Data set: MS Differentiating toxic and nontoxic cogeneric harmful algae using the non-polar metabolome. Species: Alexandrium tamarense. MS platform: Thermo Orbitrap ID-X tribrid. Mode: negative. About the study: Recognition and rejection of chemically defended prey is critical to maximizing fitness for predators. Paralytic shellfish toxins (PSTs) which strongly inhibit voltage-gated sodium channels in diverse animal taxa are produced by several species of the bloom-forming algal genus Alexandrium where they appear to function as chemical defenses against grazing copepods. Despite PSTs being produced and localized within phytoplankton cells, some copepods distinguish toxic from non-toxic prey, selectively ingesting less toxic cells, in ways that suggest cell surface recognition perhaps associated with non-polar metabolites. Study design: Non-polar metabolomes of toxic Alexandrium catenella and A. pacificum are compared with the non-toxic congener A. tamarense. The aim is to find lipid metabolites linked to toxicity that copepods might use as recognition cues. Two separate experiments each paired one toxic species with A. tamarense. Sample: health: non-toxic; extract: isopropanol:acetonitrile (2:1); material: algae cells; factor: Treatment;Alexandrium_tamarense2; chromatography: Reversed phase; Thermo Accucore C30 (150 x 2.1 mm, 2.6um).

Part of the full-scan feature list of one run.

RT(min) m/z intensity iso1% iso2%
4.68 666.531 3.2e6 40 9
4.68 707.558 7.0e5 - -
4.70 762.498 5.0e6 45 13
4.70 1052.639 3.7e6 68 25
4.71 648.520 5.3e7 44 10
4.71 602.515 4.9e6 40 9
4.71 716.508 4.1e6 43 10
4.71 665.511 1.5e6 44 8
4.71 600.453 1.2e6 36 -
4.71 638.492 8.8e6 46 31
4.71 601.449 4.9e6 33 7
4.71 733.574 7.3e5 51 16
4.72 692.547 1.2e6 41 9
4.74 761.534 4.5e6 46 11
4.74 658.508 1.4e6 43 7
4.76 487.441 7.6e5 32 35
4.76 611.446 7.1e5 36 -
4.77 949.940 4.4e6 59 20
4.78 497.470 3.6e7 32 5
4.78 799.558 3.2e6 50 15
4.78 1161.976 1.0e6 80 35
4.79 787.549 7.4e6 47 13
4.79 709.505 2.1e6 48 13
4.79 752.515 6.8e5 - -
4.80 753.512 2.7e6 47 11
4.80 699.476 7.9e5 44 28
4.81 677.480 4.2e6 44 10
4.81 676.484 1.1e6 - -
4.83 523.485 8.2e6 31 5
4.83 821.545 2.5e6 40 10
4.83 843.526 1.4e6 48 14
4.83 636.521 9.7e5 37 -
4.84 566.478 2.5e6 35 6
4.84 659.489 7.5e5 36 -
4.85 703.496 5.1e6 42 10
4.85 702.500 1.2e6 - -
4.85 591.572 1.2e6 41 8
4.85 621.582 8.3e5 38 11
4.87 835.594 7.5e6 53 15
4.87 903.582 8.3e5 58 18
4.94 158.975 2.6e6 3 3
4.94 776.545 1.7e6 42 9
4.96 653.480 3.4e6 41 9
4.96 761.534 3.0e6 45 10
4.96 652.484 8.4e5 - -
4.97 802.560 2.3e6 43 13
5.00 787.549 1.2e7 51 12
5.00 523.486 1.1e6 34 7
5.00 855.537 7.6e5 48 13
5.01 580.494 1.2e6 32 10
5.01 727.496 8.2e5 57 -
5.02 753.512 1.0e6 50 12
5.06 617.482 2.8e6 34 6
5.08 659.489 7.9e5 - -
5.08 703.496 5.6e6 43 10
5.08 702.500 1.4e6 - -
5.09 1005.683 9.7e5 69 23
5.12 649.454 1.4e6 32 12
5.13 729.512 1.2e6 48 11
5.17 660.488 1.3e6 35 7
5.18 1012.710 3.0e6 64 21
5.19 691.563 1.5e6 47 11
5.20 653.480 7.1e5 40 9
5.21 785.566 7.0e5 52 16
5.22 717.579 1.4e7 49 11
5.22 642.531 1.1e6 37 7
5.23 581.526 9.3e6 38 7
5.23 1253.974 7.6e5 94 31
5.24 679.496 9.0e6 46 11
5.24 678.500 2.4e6 - -
5.24 775.550 1.6e6 47 14
5.25 635.489 1.8e6 36 7
5.25 950.673 1.4e6 64 22
5.27 668.547 1.4e7 45 10
5.27 790.561 3.2e6 50 12
5.27 826.569 1.4e6 45 18
5.29 953.528 1.8e8 76 33
5.29 1544.021 1.9e6 119 88
5.29 747.484 7.4e5 56 -
5.29 1577.079 7.3e5 119 93
5.30 943.501 8.9e5 73 54
5.32 1862.061 1.0e7 159 -
5.32 1021.517 2.7e6 74 21
5.32 1067.507 9.4e5 81 42
5.32 1570.038 6.8e5 109 63
5.33 816.576 7.2e6 49 13
5.36 1594.036 2.6e6 105 73
5.37 608.526 7.5e6 35 7
5.37 717.579 2.2e6 50 14
5.37 905.652 8.5e5 66 22
5.37 694.563 8.2e5 40 6
5.38 729.512 9.5e6 44 11
5.38 570.510 4.3e6 35 8
5.38 728.516 2.6e6 - -
5.38 900.658 1.0e6 54 19
5.38 800.626 7.9e5 48 16
5.38 797.500 7.3e5 34 -
5.39 685.505 7.6e6 49 12
5.39 626.536 1.7e6 36 11
5.39 1326.013 1.2e6 121 56
5.40 481.427 1.4e6 34 -
5.41 1610.031 1.7e6 134 81
5.41 675.476 1.0e6 - -
5.42 969.523 6.3e7 74 27
5.42 158.975 1.6e6 5 4
5.43 983.539 7.4e5 70 -
5.44 801.574 6.0e6 48 14
5.44 1291.884 4.3e6 100 43
5.44 1636.046 7.9e5 129 82
5.44 691.599 7.6e5 47 10
5.46 967.545 1.1e7 71 18
5.46 711.520 5.2e6 49 11
5.46 1289.905 8.8e5 99 40
5.47 701.492 9.6e5 50 28
5.50 755.527 6.4e6 51 12
5.50 837.568 3.7e6 58 18
5.50 951.513 1.6e6 78 12
5.50 754.531 1.6e6 - -
5.52 881.575 8.1e5 59 22
5.53 790.561 2.3e6 51 12
5.56 884.564 1.0e6 45 11
5.56 969.547 8.5e5 50 25
5.57 816.576 1.6e7 47 12
5.58 731.594 3.6e6 49 10
5.58 801.565 2.0e6 50 16
5.59 967.544 7.5e6 73 22
5.60 629.480 6.3e6 39 8
5.60 953.529 2.3e6 71 21
5.60 628.484 1.5e6 22 -
5.60 1153.942 8.4e5 71 24
5.60 789.565 7.0e5 31 -
5.65 1020.676 1.2e6 76 30
5.66 952.688 3.4e7 64 21
5.66 682.562 5.9e6 44 10
5.66 611.489 1.1e6 39 8
5.67 655.496 5.7e6 38 8
5.67 654.500 1.5e6 - -
5.69 525.501 1.4e7 36 6
5.70 551.517 2.2e6 35 7
5.70 830.592 1.1e6 53 16
5.70 1006.002 7.2e5 63 29
5.72 893.508 6.9e6 63 21
5.72 777.600 1.5e6 43 11
5.73 1464.042 8.7e5 121 77
5.76 983.539 4.1e7 74 25
5.76 986.540 2.5e6 42 10
5.77 1922.081 1.5e6 157 -
5.78 1051.527 1.6e6 78 24
5.79 705.579 8.9e5 49 13
5.83 610.541 3.3e6 38 8
5.83 731.594 2.3e6 45 11
5.84 804.576 1.2e6 40 12
5.85 749.499 7.2e5 40 10
5.87 682.562 2.3e6 43 8
5.87 680.515 1.8e6 - -
5.87 1258.005 7.6e5 83 41
5.88 681.512 6.6e6 44 9
5.88 1018.530 5.9e6 70 19
5.88 197.808 1.4e6 - -
5.88 637.505 7.4e5 34 -
5.88 199.805 7.2e5 - -
5.91 158.975 2.4e6 3 3
5.91 838.307 8.4e5 36 10
5.92 830.592 8.3e5 49 13
5.92 707.527 7.8e5 41 13
5.96 909.503 2.0e6 64 20
6.04 995.576 2.6e6 81 25
6.04 717.548 9.9e5 44 10
6.12 681.512 1.4e6 43 11
6.12 883.667 1.0e6 65 18
6.13 612.557 3.5e7 40 7
6.13 680.544 4.4e6 38 7
6.13 602.528 2.0e6 33 28
6.13 655.496 1.1e6 41 6
6.14 726.534 3.3e6 43 12
6.16 830.592 3.6e6 46 15
6.16 1579.131 1.6e6 126 80
6.16 818.592 1.0e6 57 19
6.18 609.557 5.8e6 39 8
6.19 1011.570 8.5e7 75 31
6.19 1978.143 5.3e6 147 -
6.19 1079.559 4.4e6 77 23
6.19 696.578 1.4e6 46 13
6.20 1125.549 1.9e6 90 41
6.21 1001.543 8.3e5 56 34
6.22 933.683 1.1e6 68 21
6.25 881.508 8.8e5 68 18
6.28 928.689 4.4e6 56 18
6.32 987.490 3.9e7 75 37
6.32 1003.485 3.9e6 68 36
6.32 1055.478 2.0e6 75 39
6.32 1929.982 1.1e6 121 -
6.32 992.487 7.1e5 38 17
6.32 1656.030 6.8e5 160 -
6.34 757.543 2.6e6 44 12
6.34 825.531 7.7e5 51 17
6.37 745.610 2.2e6 53 13
6.40 1978.143 1.8e6 156 -
6.40 1079.558 1.5e6 72 28
6.42 1073.698 3.1e6 63 21
6.44 1011.570 1.0e8 77 33
6.44 1031.439 9.7e5 66 107
6.44 833.652 8.3e5 58 18
6.45 657.512 5.0e6 41 7
6.45 656.515 1.1e6 - -
6.45 859.667 7.9e5 58 28
6.47 710.594 1.3e6 44 12
6.47 927.469 1.1e6 74 40
6.47 719.583 9.2e5 39 13
6.49 639.520 2.0e6 40 8
6.50 553.531 1.1e7 39 7
6.50 683.527 8.5e6 43 9
6.50 682.531 2.1e6 - -
6.50 765.568 1.6e6 54 12
6.51 775.646 2.3e6 53 14
6.51 875.677 9.0e5 68 18
6.52 1016.741 6.3e6 71 23
6.52 579.547 2.6e6 39 8
6.53 917.631 5.1e6 64 23
6.53 623.573 1.3e6 38 11
6.53 709.543 1.3e6 50 10
6.53 885.683 9.0e5 50 18
6.53 925.693 7.8e5 - -
6.53 675.666 7.2e5 61 13
6.54 1281.832 1.9e6 83 30
6.57 1336.766 2.7e6 83 30
6.57 1097.731 1.7e6 71 31
6.62 1175.745 9.9e5 77 32
6.63 158.975 1.4e6 - -
6.63 866.339 8.0e5 37 -
6.63 930.705 8.0e5 62 22
6.65 1350.781 2.9e6 87 31
6.66 1256.809 1.3e6 77 34
6.66 1125.762 7.6e5 64 31
6.66 825.662 7.3e5 56 14
6.67 1075.713 3.4e7 67 21
6.67 1143.701 7.1e5 69 29
6.67 1011.571 7.0e5 82 25
6.68 1101.729 1.8e6 71 28
6.70 975.682 1.7e6 57 -
6.73 956.719 5.1e7 60 23
6.73 1868.444 1.2e6 115 84
6.74 637.589 7.8e6 45 10
6.74 1024.708 1.2e6 64 25
6.75 1099.747 1.6e6 76 30
6.75 1045.532 1.1e6 72 37
6.75 801.662 1.0e6 52 16
6.77 1075.746 2.2e6 79 29
6.77 887.699 8.7e5 48 17
6.83 1125.762 1.8e7 72 29
6.83 803.677 2.4e6 58 15
6.83 1151.778 2.0e6 75 29
6.83 829.693 7.6e5 72 20
6.84 1025.731 4.1e6 67 22
6.84 685.543 3.0e6 50 9
6.85 581.562 2.0e6 35 7
6.85 1051.746 1.0e6 74 21
6.85 684.547 8.6e5 - -
6.86 1045.532 2.4e6 76 43
6.87 1103.744 1.9e7 70 22
6.88 1129.760 1.5e6 70 27
6.90 1003.713 5.6e6 58 20
6.91 853.693 9.4e5 59 -
6.94 158.975 6.8e5 - -
6.98 884.720 1.7e6 54 18
7.00 1040.791 7.9e5 67 22
7.01 1066.806 1.5e6 76 25
7.03 1053.761 9.5e6 67 25
7.05 1079.778 3.4e6 74 30
7.05 654.604 1.1e6 40 13
7.07 1205.825 2.8e6 84 37
7.08 1054.806 1.9e6 72 24
7.09 1031.744 3.1e6 67 20
7.10 831.636 1.8e6 52 15
7.12 713.574 6.9e5 42 13
7.15 1080.822 3.5e6 67 24
7.15 1094.838 3.2e6 64 24
7.15 1068.822 1.2e6 79 26
7.29 1094.838 2.1e6 65 22
7.33 1383.928 1.1e6 93 45
7.46 1547.998 1.6e6 106 54
7.49 1385.944 4.8e6 93 43
7.71 1413.975 2.5e6 94 46
7.79 1516.085 7.5e5 94 52
8.29 299.099 7.2e5 - -
8.51 943.761 1.2e6 57 22
8.52 248.961 8.5e5 - -
11.75 588.897 1.6e6 13 -
11.75 520.911 1.5e6 10 -
11.75 452.923 1.5e6 8 -
11.75 656.885 1.3e6 14 4
11.75 792.860 1.1e6 16 5
11.75 384.935 1.1e6 8 -
11.75 860.848 8.2e5 16 -
11.76 724.872 1.3e6 12 5
11.76 316.948 1.0e6 - -
11.77 248.961 9.9e5 - -
11.85 158.975 8.6e5 - -
